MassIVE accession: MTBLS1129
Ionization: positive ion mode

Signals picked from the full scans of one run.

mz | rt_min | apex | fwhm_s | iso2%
246.206 | 1.91 | 4.6e3 | 2 | -
302.004 | 1.91 | 4.2e3 | 2 | -
93.070 | 1.91 | 3.9e3 | 2 | -
77.039 | 1.91 | 3.7e3 | 3 | -
204.040 | 1.91 | 3.6e3 | 4 | -
210.052 | 1.91 | 3.5e3 | 3 | -
234.059 | 1.91 | 3.4e3 | 2 | -
369.111 | 1.91 | 3.3e3 | 1 | -
272.017 | 1.91 | 2.7e3 | 2 | -
281.113 | 1.92 | 4.1e3 | 2 | -
339.067 | 1.92 | 3.2e3 | 50 | -
301.076 | 1.92 | 2.7e3 | 10 | -
306.054 | 1.93 | 3.1e3 | 2 | -
367.148 | 1.93 | 7.7e3 | 3 | -
336.071 | 1.93 | 6.4e3 | 2 | -
145.000 | 1.93 | 3.2e3 | 4 | -
236.073 | 1.94 | 1.0e4 | 5 | -
274.965 | 1.96 | 3.4e3 | 2 | -
116.053 | 1.96 | 3.4e3 | 14 | -
240.102 | 1.97 | 7.0e3 | 2 | -
189.961 | 1.97 | 2.7e3 | 15 | -
75.026 | 1.97 | 2.6e3 | 18 | -
263.596 | 1.97 | 1.6e4 | 2 | -
195.964 | 1.97 | 4.3e3 | 2 | -
574.131 | 1.97 | 3.9e3 | 2 | -
218.977 | 1.98 | 5.1e3 | 4 | -
305.085 | 1.98 | 3.3e3 | 2 | -
255.010 | 1.98 | 3.2e3 | 10 | -
552.734 | 1.98 | 2.6e3 | 2 | -
256.177 | 1.98 | 3.9e3 | 3 | -
146.978 | 1.98 | 3.0e3 | 3 | -
257.979 | 2.00 | 7.4e3 | 12 | -
272.936 | 2.00 | 7.2e3 | 3 | -
195.959 | 2.00 | 3.9e3 | 3 | -
271.916 | 2.00 | 2.7e3 | 3 | -
236.999 | 2.01 | 4.0e3 | 3 | -
364.874 | 2.01 | 2.6e3 | 2 | -
188.919 | 2.02 | 1.4e4 | 1 | -
318.879 | 2.02 | 1.2e4 | 2 | -
220.873 | 2.02 | 1.2e4 | 3 | -
77.038 | 2.02 | 1.1e4 | 2 | -
280.097 | 2.02 | 1.1e4 | 2 | -
231.907 | 2.02 | 1.1e4 | 12 | -
151.034 | 2.02 | 1.0e4 | 121 | -
100.111 | 2.02 | 9.7e3 | 2 | -
350.833 | 2.02 | 9.6e3 | 2 | -
368.846 | 2.02 | 6.5e3 | 1 | -
192.940 | 2.02 | 4.8e3 | 2 | -
302.081 | 2.02 | 4.2e3 | 3 | -
132.902 | 2.02 | 3.5e3 | 125 | -
317.052 | 2.02 | 3.2e3 | 5 | -
122.095 | 2.02 | 2.9e3 | 1 | -
149.952 | 2.02 | 2.7e3 | 2 | -
185.023 | 2.02 | 8.4e3 | 70 | -
298.042 | 2.02 | 7.0e3 | 15 | -
218.974 | 2.02 | 5.4e3 | 3 | -
307.907 | 2.02 | 3.2e3 | 27 | -
236.070 | 2.03 | 9.5e3 | 3 | -
218.151 | 2.03 | 8.9e3 | 12 | -
339.067 | 2.03 | 3.2e3 | 50 | -
315.678 | 2.04 | 1.2e4 | 2 | -
427.224 | 2.04 | 7.8e3 | 1 | -
430.231 | 2.04 | 3.1e3 | 2 | -
348.102 | 2.04 | 7.2e3 | 2 | -
147.036 | 2.04 | 3.4e3 | 4 | -
216.086 | 2.04 | 2.7e3 | 5 | -
145.001 | 2.05 | 3.3e3 | 3 | -
472.241 | 2.05 | 1.2e4 | 2 | -
218.977 | 2.05 | 5.3e3 | 15 | -
423.219 | 2.05 | 2.7e3 | 2 | -
195.963 | 2.06 | 3.8e3 | 13 | -
295.131 | 2.07 | 3.6e3 | 2 | -
272.933 | 2.07 | 7.2e3 | 2 | -
274.965 | 2.07 | 3.6e3 | 3 | -
249.918 | 2.09 | 2.6e3 | 19 | -
236.073 | 2.09 | 7.8e3 | 2 | -
302.195 | 2.10 | 3.0e3 | 2 | -
216.086 | 2.10 | 2.8e3 | 10 | -
279.089 | 2.11 | 8.2e3 | 2 | -
195.122 | 2.11 | 6.6e3 | 2 | -
242.100 | 2.11 | 3.1e3 | 2 | -
117.039 | 2.11 | 2.6e3 | 2 | -
150.050 | 2.11 | 2.6e3 | 2 | -
220.117 | 2.11 | 1.3e4 | 2 | -
255.010 | 2.11 | 3.5e3 | 4 | -
274.965 | 2.12 | 3.5e3 | 1 | -
169.978 | 2.12 | 2.7e3 | 52 | -
363.674 | 2.12 | 2.6e3 | 2 | -
302.927 | 2.13 | 3.1e3 | 25 | -
252.074 | 2.13 | 8.8e3 | 2 | -
358.208 | 2.13 | 2.7e3 | 2 | -
236.070 | 2.15 | 8.0e3 | 6 | -
247.128 | 2.15 | 1.0e4 | 2 | -
424.194 | 2.15 | 3.8e3 | 2 | -
279.910 | 2.15 | 2.6e3 | 17 | -
279.092 | 2.16 | 6.6e3 | 3 | -
257.975 | 2.16 | 6.9e3 | 6 | -
202.013 | 2.16 | 6.1e3 | 139 | -
229.139 | 2.17 | 2.7e3 | 3 | -
220.023 | 2.17 | 3.9e3 | 11 | -
157.082 | 2.17 | 3.7e3 | 14 | -
255.945 | 2.18 | 1.4e4 | 11 | -
257.979 | 2.18 | 7.2e3 | 6 | -
118.122 | 2.18 | 7.8e3 | 23 | -
147.035 | 2.18 | 3.6e3 | 13 | -
272.936 | 2.19 | 7.7e3 | 3 | -
236.999 | 2.19 | 4.1e3 | 3 | -
256.954 | 2.19 | 2.9e3 | 8 | -
70.013 | 2.19 | 6.1e3 | 132 | -
154.005 | 2.19 | 2.9e3 | 27 | -
207.110 | 2.20 | 1.6e4 | 2 | -
341.779 | 2.20 | 3.7e3 | 2 | -
426.970 | 2.20 | 3.6e3 | 2 | -
218.151 | 2.21 | 9.6e3 | 33 | -
427.223 | 2.21 | 3.9e3 | 2 | -
341.983 | 2.21 | 3.8e3 | 2 | -
334.160 | 2.22 | 9.1e3 | 2 | -
176.554 | 2.22 | 5.1e3 | 151 | -
255.010 | 2.22 | 3.5e3 | 18 | -
120.080 | 2.22 | 2.9e3 | 3 | -
241.976 | 2.22 | 2.9e3 | 2 | -
446.258 | 2.22 | 6.7e3 | 3 | -
593.330 | 2.22 | 4.9e3 | 2 | -
402.192 | 2.22 | 4.1e3 | 3 | -
417.246 | 2.23 | 5.7e3 | 2 | -
376.195 | 2.23 | 3.4e3 | 2 | -
256.459 | 2.23 | 1.1e4 | 2 | -
729.412 | 2.23 | 1.0e4 | 2 | -
630.347 | 2.23 | 8.9e3 | 2 | -
236.073 | 2.23 | 7.3e3 | 3 | -
356.205 | 2.23 | 6.3e3 | 2 | -
491.731 | 2.23 | 5.3e3 | 2 | -
328.160 | 2.23 | 4.8e3 | 3 | -
213.160 | 2.23 | 4.4e3 | 2 | -
430.235 | 2.23 | 3.3e3 | 3 | -
483.749 | 2.23 | 2.9e3 | 2 | -
395.173 | 2.23 | 2.8e3 | 2 | -
485.354 | 2.24 | 3.3e3 | 2 | -
302.929 | 2.24 | 2.8e3 | 3 | -
420.258 | 2.25 | 3.2e3 | 2 | -
303.411 | 2.26 | 3.5e3 | 2 | -
466.216 | 2.26 | 3.0e3 | 2 | -
403.877 | 2.26 | 9.7e3 | 2 | -
480.260 | 2.26 | 9.1e3 | 2 | -
536.802 | 2.26 | 6.8e3 | 1 | -
257.975 | 2.26 | 6.7e3 | 6 | -
316.052 | 2.26 | 4.7e3 | 37 | -
390.215 | 2.26 | 3.5e3 | 2 | -
285.625 | 2.26 | 3.2e3 | 3 | -
532.289 | 2.26 | 2.7e3 | 2 | -
391.435 | 2.26 | 2.6e3 | 2 | -
270.191 | 2.27 | 6.7e3 | 2 | -
213.113 | 2.27 | 3.1e3 | 3 | -
232.927 | 2.27 | 7.3e3 | 21 | -
304.177 | 2.27 | 3.7e3 | 2 | -
476.758 | 2.28 | 7.8e3 | 2 | -
318.177 | 2.28 | 7.1e3 | 2 | -
195.959 | 2.28 | 3.3e3 | 18 | -
274.965 | 2.28 | 3.5e3 | 5 | -
278.027 | 2.28 | 2.7e3 | 3 | -
555.794 | 2.29 | 3.0e3 | 3 | -
340.683 | 2.29 | 1.3e4 | 3 | -
446.261 | 2.29 | 7.0e3 | 5 | -
177.951 | 2.29 | 6.5e3 | 17 | -
359.657 | 2.29 | 4.2e3 | 4 | -
392.704 | 2.29 | 3.4e3 | 3 | -
360.018 | 2.30 | 1.6e4 | 2 | 48
239.149 | 2.30 | 1.2e4 | 2 | -
320.076 | 2.30 | 3.8e3 | 2 | -
201.112 | 2.30 | 3.6e3 | 3 | -
136.061 | 2.30 | 1.4e4 | 3 | -
230.141 | 2.30 | 6.1e3 | 3 | -
277.103 | 2.30 | 3.3e3 | 3 | -
230.889 | 2.30 | 2.7e3 | 5 | -
230.138 | 2.31 | 5.3e3 | 5 | -
129.979 | 2.31 | 5.0e3 | 37 | -
353.218 | 2.31 | 3.3e3 | 5 | -
347.691 | 2.31 | 3.2e3 | 2 | -
569.323 | 2.31 | 2.9e3 | 2 | -
216.086 | 2.32 | 2.6e3 | 7 | -
629.360 | 2.32 | 2.9e3 | 2 | -
346.220 | 2.33 | 1.7e4 | 2 | -
348.176 | 2.33 | 6.3e3 | 2 | -
227.078 | 2.33 | 3.2e3 | 3 | -
148.112 | 2.33 | 1.3e4 | 2 | -
289.049 | 2.33 | 6.7e3 | 2 | -
302.197 | 2.33 | 5.5e3 | 2 | -
229.149 | 2.33 | 4.6e3 | 3 | -
244.184 | 2.33 | 2.7e3 | 2 | -
170.060 | 2.34 | 1.3e4 | 2 | -
159.091 | 2.34 | 8.4e3 | 2 | -
132.081 | 2.34 | 7.3e3 | 2 | -
117.056 | 2.34 | 7.1e3 | 2 | -
115.053 | 2.34 | 6.9e3 | 2 | -
622.074 | 2.34 | 5.9e3 | 3 | -
178.135 | 2.34 | 5.9e3 | 3 | -
142.065 | 2.34 | 4.8e3 | 2 | -
306.037 | 2.34 | 3.6e3 | 2 | -
622.825 | 2.34 | 3.0e3 | 2 | -
505.657 | 2.34 | 2.6e3 | 2 | -
